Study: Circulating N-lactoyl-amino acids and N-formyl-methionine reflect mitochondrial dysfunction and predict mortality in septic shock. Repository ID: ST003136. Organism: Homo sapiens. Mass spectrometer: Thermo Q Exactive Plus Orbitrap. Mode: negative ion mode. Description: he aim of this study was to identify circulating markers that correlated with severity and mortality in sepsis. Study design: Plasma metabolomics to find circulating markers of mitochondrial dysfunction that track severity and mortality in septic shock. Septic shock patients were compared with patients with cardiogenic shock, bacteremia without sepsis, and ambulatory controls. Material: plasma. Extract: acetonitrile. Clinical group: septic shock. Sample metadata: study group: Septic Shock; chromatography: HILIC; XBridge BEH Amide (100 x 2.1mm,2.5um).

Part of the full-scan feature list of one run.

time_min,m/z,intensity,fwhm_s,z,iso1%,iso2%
4.27,201.058,4.6e6,6,1,6,15
4.27,73.030,1.4e6,7,-,-,-
4.31,130.051,9.1e6,5,1,6,-
4.31,88.041,2.5e6,5,-,-,-
4.31,534.166,2.3e6,8,1,25,4
4.33,490.177,1.8e7,9,1,24,3
4.33,243.062,1.3e7,7,1,9,1
4.33,342.102,3.5e6,5,1,17,4
4.33,348.102,1.5e6,8,1,19,4
4.39,218.103,9.6e6,7,1,10,1
4.39,183.016,9.0e6,8,1,6,-
4.41,119.035,1.0e7,11,1,4,1
4.41,158.082,4.9e6,6,1,8,-
4.41,146.046,4.1e6,6,1,5,-
4.41,244.094,1.6e6,6,1,8,-
4.43,149.046,3.8e6,7,1,6,-
4.43,216.088,1.7e6,6,1,10,-
4.45,130.087,3.7e7,7,1,7,-
4.49,181.037,3.5e6,8,1,6,-
4.51,160.062,9.1e6,5,1,7,-
4.53,256.060,1.6e7,7,1,8,33
4.53,151.061,4.6e6,7,1,6,-
4.53,187.038,2.3e6,7,1,6,37
4.53,249.079,1.9e6,6,1,9,-
4.55,144.067,1.3e7,6,1,7,-
4.55,130.051,2.9e6,4,1,6,-
4.55,285.062,2.3e6,7,1,12,-
4.55,176.057,1.7e6,5,1,5,-
4.55,260.024,1.5e6,8,1,11,4
4.57,148.044,2.5e7,7,-,-,-
4.57,75.009,3.1e6,7,-,-,-
4.57,116.035,2.2e6,6,1,5,-
4.57,142.051,1.8e6,6,1,6,-
4.58,365.120,2.1e6,6,1,15,-
4.58,258.075,1.7e6,7,1,11,33
4.60,191.108,4.2e7,6,1,13,1
4.60,144.030,1.7e7,7,1,6,1
4.60,126.020,1.0e7,7,1,5,1
4.60,235.098,9.6e6,6,1,14,-
4.60,73.030,2.9e6,6,1,4,-
4.60,82.030,1.8e6,7,1,5,-
4.62,534.167,5.0e6,12,1,26,4
4.62,171.041,1.8e6,6,1,6,-
4.62,151.007,1.6e6,11,1,5,5
4.64,196.058,3.9e6,12,2,17,-
4.64,394.029,2.8e6,7,1,14,8
4.64,350.039,2.0e6,7,1,16,9
4.64,266.580,1.9e6,13,2,25,-
4.64,239.025,1.4e6,7,1,8,4
4.64,454.050,1.4e6,7,1,17,10
4.66,176.093,1.4e6,6,1,6,-
4.78,182.032,8.5e7,8,1,5,1
4.78,180.067,4.1e7,7,1,10,1
4.78,139.026,1.2e7,7,1,4,-
4.78,165.005,7.2e6,8,1,6,1
4.78,146.046,4.5e6,5,-,-,-
4.78,96.021,2.3e6,8,1,4,-
4.78,183.029,1.6e6,8,1,4,-
4.80,217.083,7.3e6,6,1,8,1
4.80,215.033,4.6e6,14,1,7,34
4.80,367.105,3.2e6,13,1,14,2
4.84,326.088,7.1e6,6,1,15,2
4.86,199.969,1.6e6,7,-,-,-
4.88,116.072,6.0e7,7,1,5,-
4.88,451.103,1.8e6,5,1,18,-
4.90,128.035,7.3e7,7,1,6,1
4.90,124.007,7.0e7,7,1,2,4
4.90,191.108,2.7e7,8,1,13,1
4.90,146.046,1.4e7,7,1,5,1
4.90,235.098,6.0e6,8,1,16,-
4.90,73.030,1.9e6,9,-,-,-
4.90,79.957,1.5e6,5,-,-,-
4.92,249.022,4.6e6,6,1,3,8
4.92,271.004,2.6e6,9,1,4,9
4.94,331.072,2.8e6,6,-,-,-
4.96,241.980,5.2e6,6,1,4,8
5.00,128.072,3.2e6,5,1,6,-
5.02,413.146,5.0e7,7,1,20,3
5.02,264.088,9.4e6,7,1,15,-
5.02,105.019,8.6e6,8,1,3,-
5.02,169.062,3.5e6,7,1,7,-
5.02,245.043,2.7e6,6,1,6,-
5.03,114.056,1.3e8,8,1,6,-
5.03,92.035,9.4e6,6,-,-,-
5.03,202.072,7.8e6,6,1,7,-
5.03,141.017,6.6e6,74,1,5,-
5.03,118.041,3.8e6,3,-,-,-
5.03,308.099,2.7e6,8,1,16,-
5.03,196.059,2.5e6,6,-,-,-
5.03,180.034,1.7e6,7,-,-,-
5.05,294.120,1.8e7,6,1,12,-
5.05,287.052,7.7e6,7,1,11,-
5.05,300.140,7.0e6,6,1,6,-
5.05,187.072,5.6e6,6,1,7,-
5.05,296.135,4.8e6,6,1,13,-
5.05,175.072,4.6e6,6,1,5,-
5.05,111.020,3.4e6,7,-,-,-
5.05,306.087,3.1e6,7,-,-,-
5.05,636.168,2.6e6,6,2,60,-
5.05,369.121,2.6e6,8,1,13,-
5.05,132.067,2.2e6,6,-,-,-
5.05,304.071,2.0e6,7,1,8,-
5.05,136.052,1.6e6,3,-,-,-
5.05,184.098,1.6e6,8,-,-,-
5.05,79.957,1.4e6,8,-,-,-
5.07,215.033,1.4e8,12,1,7,33
5.07,217.048,5.4e7,7,1,6,31
5.07,221.053,5.2e7,12,-,-,-
5.07,223.050,1.8e7,10,-,-,-
5.07,220.049,4.6e6,9,-,-,-
5.07,90.019,2.1e6,5,-,-,-
5.07,360.131,2.0e6,10,1,39,-
5.07,176.039,2.0e6,6,-,-,-
5.07,185.057,1.9e6,6,-,-,-
5.07,351.141,1.7e6,6,-,-,-
5.07,356.102,1.4e6,5,1,30,-
5.07,171.078,1.4e6,6,-,-,-
5.09,181.072,1.5e8,7,1,7,1
5.09,173.057,4.1e6,13,1,8,-
5.09,269.088,2.6e6,14,-,-,-
5.09,241.093,2.5e6,7,1,9,-
5.09,401.697,1.9e6,6,2,30,-
5.11,247.051,2.6e8,6,1,7,4
5.11,89.025,7.1e7,10,-,-,-
5.11,132.030,2.1e7,8,1,4,-
5.11,183.089,8.9e6,6,1,9,-
5.11,177.041,7.7e6,14,1,8,-
5.11,248.048,3.4e6,5,-,-,-
5.11,114.020,2.8e6,8,-,-,-
5.11,199.084,2.2e6,7,-,-,-
5.11,166.062,1.8e6,9,-,-,-
5.11,182.997,1.5e6,5,-,-,-
5.13,216.099,9.2e6,5,1,6,-
5.13,196.073,5.7e6,6,-,-,-
5.15,92.035,2.9e7,12,-,-,-
5.15,411.130,2.0e7,7,1,22,-
5.15,149.046,2.0e7,7,1,6,1
5.15,155.046,1.5e7,7,1,6,-
5.15,123.048,1.1e7,9,-,-,-
5.15,85.030,7.5e6,8,1,4,9
5.15,311.110,6.1e6,5,-,-,-
5.15,175.025,5.9e6,7,1,6,-
5.15,367.105,5.3e6,13,1,13,3
5.15,373.126,3.9e6,14,1,9,4
5.15,131.046,3.7e6,6,-,-,-
5.15,88.041,2.8e6,5,-,-,-
5.15,197.082,2.8e6,6,-,-,-
5.15,319.115,2.7e6,6,1,14,27
5.15,163.061,2.2e6,10,-,-,-
5.15,315.094,2.1e6,7,-,-,-
5.15,317.130,1.9e6,5,-,-,-
5.15,433.112,1.7e6,6,1,31,-
5.15,366.109,1.5e6,14,-,-,-
5.17,135.030,1.7e8,7,1,4,1
5.17,179.056,1.4e8,12,1,7,1
5.17,185.076,5.3e7,12,1,2,2
5.17,113.024,4.9e7,10,1,4,1
5.17,71.014,3.4e7,6,1,4,1
5.17,101.025,3.4e7,12,1,5,1
5.17,161.046,3.3e7,12,1,7,1
5.17,143.035,2.2e7,12,1,6,1
5.17,118.041,1.8e7,12,-,-,-
5.17,239.077,1.7e7,12,1,9,2
5.17,139.051,1.5e7,6,1,5,-
5.17,74.024,1.4e7,12,-,-,-
5.17,167.066,1.2e7,12,-,-,-
5.17,105.038,1.2e7,12,-,-,-
5.17,131.035,1.0e7,12,1,5,-
5.17,87.009,9.8e6,13,1,3,-
5.17,149.055,8.1e6,12,-,-,-
5.17,222.062,7.5e6,12,1,8,-
5.17,245.097,6.3e6,13,-,-,-
5.17,310.097,5.9e6,6,1,12,-
5.17,359.120,3.7e6,10,1,7,-
5.17,95.014,3.7e6,12,1,5,-
5.17,72.993,3.6e6,12,-,-,-
5.17,136.052,3.3e6,10,-,-,-
5.17,90.019,3.2e6,8,-,-,-
5.17,365.140,3.0e6,9,-,-,-
5.17,228.082,2.8e6,13,-,-,-
5.17,75.009,2.6e6,8,-,-,-
5.17,125.024,2.2e6,12,1,8,-
5.17,154.062,2.2e6,12,-,-,-
5.17,316.117,2.1e6,6,-,-,-
5.17,83.014,1.8e6,12,-,-,-
5.17,100.031,1.6e6,10,-,-,-
5.17,236.060,1.4e6,7,-,-,-
5.19,89.025,8.4e7,13,1,3,1
5.19,119.035,3.0e7,12,1,4,1
5.19,245.078,1.5e7,6,1,11,-
5.19,184.073,3.4e6,12,-,-,-
5.19,221.067,2.1e6,13,1,8,28
5.19,425.142,1.8e6,5,-,-,-
5.19,73.030,1.4e6,7,-,-,-
5.21,398.592,4.1e7,5,2,38,-
5.21,327.555,2.5e7,5,2,28,-
5.21,488.623,2.0e7,5,2,44,-
5.21,499.614,8.5e6,5,2,41,-
5.21,491.633,7.3e6,5,2,36,-
5.21,338.545,7.1e6,5,2,32,-
5.21,820.173,3.8e6,5,1,40,-
5.21,315.042,3.6e6,12,1,11,-
5.21,502.625,3.0e6,5,2,41,-
5.21,328.551,2.7e6,5,2,30,-
5.21,368.049,2.5e6,5,-,-,-
5.21,324.073,2.3e6,5,-,-,-
5.21,409.583,2.1e6,5,-,-,-
5.23,798.191,5.8e7,5,1,38,19
5.23,377.587,7.5e6,6,2,32,-
5.23,306.549,6.5e6,6,2,20,-
5.23,467.618,5.9e6,5,2,37,-
5.23,470.628,2.1e6,5,-,-,-
5.23,778.162,1.5e6,3,-,-,-
5.25,756.180,9.5e6,6,1,26,16
5.25,102.056,4.0e6,7,1,4,-
5.25,339.015,3.1e6,6,1,11,14
5.27,274.039,3.8e6,6,1,11,-
5.28,167.021,1.5e8,7,1,5,1
5.28,335.050,5.8e7,6,1,10,2
5.28,166.013,7.1e6,6,1,11,28
5.28,183.016,2.4e6,6,1,7,-
5.30,165.005,6.9e6,6,1,5,14
5.30,357.032,2.3e6,6,1,10,-
5.30,181.000,1.4e6,6,-,-,-
5.32,165.040,6.4e6,8,1,5,2
5.34,371.098,5.8e6,5,1,19,-
5.34,323.079,3.0e6,7,1,10,-
5.38,149.046,1.3e7,5,1,5,-
5.42,89.025,1.4e7,14,-,-,-
5.42,191.056,1.6e6,6,-,-,-
5.44,158.989,1.3e7,4,-,-,-
5.44,181.072,7.5e6,6,1,7,-
5.46,114.980,2.6e6,6,1,2,9
5.46,187.001,1.8e6,6,1,6,7
5.46,137.996,1.5e6,15,-,-,-
5.48,352.945,2.3e7,8,1,9,20
5.48,88.040,1.3e7,5,-,-,-
5.48,254.968,1.3e7,12,1,7,14
5.48,450.922,1.1e7,7,1,10,28
5.48,139.976,4.5e6,14,1,3,9
5.48,310.935,4.1e6,13,1,6,21
5.48,548.899,3.5e6,6,1,15,38
5.48,408.911,2.9e6,13,1,11,29
5.48,142.975,2.5e6,14,1,6,8
5.48,158.970,1.9e6,13,-,-,-
5.48,294.903,1.5e6,18,1,7,-
5.48,646.876,1.4e6,6,1,18,27
5.48,506.888,1.4e6,8,1,11,32
5.50,156.991,2.7e8,13,1,4,8
5.50,130.051,4.1e6,3,1,5,-
5.50,228.028,1.7e6,7,1,9,8
5.52,381.972,5.4e6,6,1,9,20
5.52,479.949,2.8e6,6,1,13,31
5.52,384.982,2.4e6,6,1,6,21
5.54,88.041,1.2e8,7,1,4,1
5.54,186.017,6.1e7,7,1,5,8
5.54,91.051,5.4e7,6,-,-,-
5.54,215.044,3.5e7,5,1,6,6
5.54,218.054,3.0e7,5,1,3,7
5.54,189.028,2.8e7,7,1,2,7
5.54,221.064,7.3e6,5,-,-,-
5.54,283.995,2.6e6,7,1,10,13
5.54,410.998,1.6e6,5,-,-,-
5.56,323.038,2.3e7,6,1,11,8
5.56,360.994,9.3e6,6,1,11,15
5.56,458.971,4.4e6,7,1,16,20
5.58,130.062,1.7e7,6,1,4,-
5.58,228.039,1.6e7,6,1,7,7
5.58,257.066,7.8e6,6,1,10,7
5.58,260.076,3.7e6,6,1,4,8
5.58,114.980,2.5e6,13,-,-,-
5.58,299.088,1.6e6,5,-,-,-
5.58,326.016,1.6e6,5,1,10,14
5.62,201.125,3.0e6,6,1,9,-
5.62,268.104,1.7e6,10,1,10,-
5.64,216.028,9.6e6,5,1,7,8
5.64,165.040,9.3e6,8,1,4,1
5.64,245.055,4.9e6,5,-,-,-
5.64,193.035,4.0e6,8,1,7,-
5.64,248.065,2.4e6,5,-,-,-
5.64,246.039,1.4e6,3,-,-,-
5.66,195.051,1.6e7,8,1,6,-
5.66,275.065,1.5e7,5,1,8,7
5.66,298.115,1.1e7,7,1,11,2
5.66,304.135,3.7e6,7,1,5,-
5.66,141.018,2.0e6,6,-,-,-
5.68,118.051,7.4e7,7,-,-,-
5.68,89.025,1.2e7,8,-,-,-
5.68,220.119,4.3e6,6,1,10,-
5.68,229.176,2.9e6,6,1,9,-
5.68,146.082,2.3e6,6,1,7,-
5.68,72.009,1.6e6,6,-,-,-
5.70,145.014,3.1e6,5,-,-,-
5.70,112.040,2.5e6,4,-,-,-
5.70,135.030,2.3e6,7,1,5,-
5.70,315.042,2.0e6,7,1,10,-
5.72,74.025,6.8e6,5,-,-,-
5.72,127.051,4.2e6,5,-,-,-
5.72,259.091,2.2e6,5,-,-,-
5.73,200.054,2.2e7,5,1,6,-
5.73,170.044,3.2e6,7,-,-,-
5.73,282.057,2.0e6,5,-,-,-
5.75,156.028,1.7e7,6,1,6,-
5.75,158.034,7.4e6,6,-,-,-
5.75,320.034,5.1e6,6,1,9,-
5.75,320.997,5.0e6,6,1,8,6
5.75,403.000,4.0e6,8,1,13,8
5.75,485.003,3.1e6,8,1,12,8
5.75,238.031,2.7e6,6,1,8,-
5.75,567.006,2.5e6,7,1,16,-
5.75,171.028,1.8e6,28,-,-,-
5.77,99.007,9.0e6,7,-,-,-
5.77,402.037,3.9e6,6,1,13,-
5.77,141.071,2.7e6,10,-,-,-
5.77,140.961,2.6e6,6,-,-,-
5.77,484.040,2.4e6,6,1,16,-
5.77,322.041,2.2e6,6,-,-,-
5.77,404.044,1.9e6,5,1,7,-
5.77,649.009,1.4e6,8,1,14,9
5.77,566.043,1.4e6,6,-,-,-
5.81,141.017,7.5e8,36,1,5,1
5.81,195.051,7.6e7,6,1,6,1
5.81,277.054,1.3e7,6,1,10,-
5.81,715.039,7.7e6,18,1,23,8
5.81,359.057,5.4e6,6,1,11,-
5.81,127.001,5.3e6,28,1,6,-
5.81,441.060,3.3e6,6,1,12,-
5.81,797.042,2.8e6,18,-,-,-
5.81,523.063,1.7e6,6,1,17,-
5.85,141.023,5.7e6,34,1,5,109
5.85,291.008,1.8e6,33,-,-,-
5.85,206.005,1.5e6,34,-,-,-
5.85,903.006,1.5e6,9,-,-,-
5.85,341.109,1.5e6,6,-,-,-
5.85,141.026,1.4e6,33,1,19,-
5.89,140.961,3.7e6,11,-,-,-
5.91,145.062,8.4e7,7,1,6,1
5.91,227.065,6.6e7,7,1,8,1
5.91,309.068,2.1e7,7,1,11,1
5.91,391.071,1.7e7,7,1,11,3
5.91,473.074,9.9e6,7,1,16,-
5.91,555.077,6.1e6,7,1,18,4
5.91,167.044,4.9e6,7,-,-,-
5.91,127.051,4.4e6,6,1,6,-
5.91,313.113,4.1e6,5,-,-,-
5.91,637.080,3.8e6,7,1,18,-
5.91,249.047,3.6e6,7,-,-,-
5.91,413.053,2.2e6,7,1,10,-
5.91,719.084,2.1e6,7,1,22,-
5.91,331.050,2.1e6,7,1,11,-
5.91,128.035,1.9e6,7,-,-,-
5.91,210.050,1.5e6,7,-,-,-
5.91,495.056,1.4e6,7,1,15,-
5.91,477.119,1.4e6,5,-,-,-
5.91,395.116,1.4e6,5,-,-,-
5.93,141.022,4.3e6,33,-,-,-
5.95,154.062,1.1e7,8,1,6,-
5.95,236.065,5.4e6,9,1,10,-
5.96,281.027,1.2e7,6,1,8,9
5.96,303.009,7.2e6,6,1,9,17
5.96,385.012,6.6e6,6,1,9,-
5.96,107.045,3.8e6,3,-,-,-
5.96,467.015,3.1e6,6,1,16,-
5.96,549.018,1.7e6,6,1,18,-
5.96,631.022,1.4e6,6,-,-,-
5.98,189.049,5.8e6,7,-,-,-
5.98,186.038,3.5e6,8,-,-,-
5.98,104.036,2.0e6,8,-,-,-
6.00,213.049,4.8e6,7,1,7,-
6.04,131.046,4.5e6,8,1,5,-
6.04,140.962,3.4e6,20,-,-,-
6.04,275.039,2.2e6,6,1,9,6
6.04,215.068,1.9e6,6,-,-,-
6.06,193.035,4.7e6,7,1,8,-
6.08,141.072,2.8e6,8,-,-,-
6.10,146.046,4.1e6,5,1,5,-
6.10,250.031,1.9e6,5,-,-,-
6.10,168.028,1.5e6,6,-,-,-
6.10,174.088,1.4e6,6,-,-,-
6.12,256.092,1.6e6,6,-,-,-
6.14,89.025,3.7e6,11,-,-,-
6.19,141.012,5.4e6,32,-,-,-
6.21,345.016,1.1e7,33,1,9,2
6.21,492.991,4.5e6,23,1,14,-
6.21,903.006,1.6e6,9,1,20,-
6.23,305.023,1.7e8,33,1,8,2
6.23,387.027,1.2e8,33,1,11,2
6.23,223.020,1.1e8,33,1,7,-
6.23,469.030,6.3e7,10,1,14,3
6.23,551.033,3.2e7,9,1,15,4
6.23,124.002,2.3e7,36,1,4,1
6.23,633.036,1.7e7,9,1,18,5
6.23,715.039,8.3e6,8,1,19,5
6.23,427.019,7.6e6,23,1,10,2
6.23,574.994,6.2e6,22,1,15,4
6.23,656.997,6.0e6,9,1,17,5
6.23,739.000,4.4e6,9,1,17,-
6.23,141.072,3.9e6,6,1,5,-
6.23,797.042,2.9e6,8,1,26,7
6.23,140.960,2.7e6,6,-,-,-
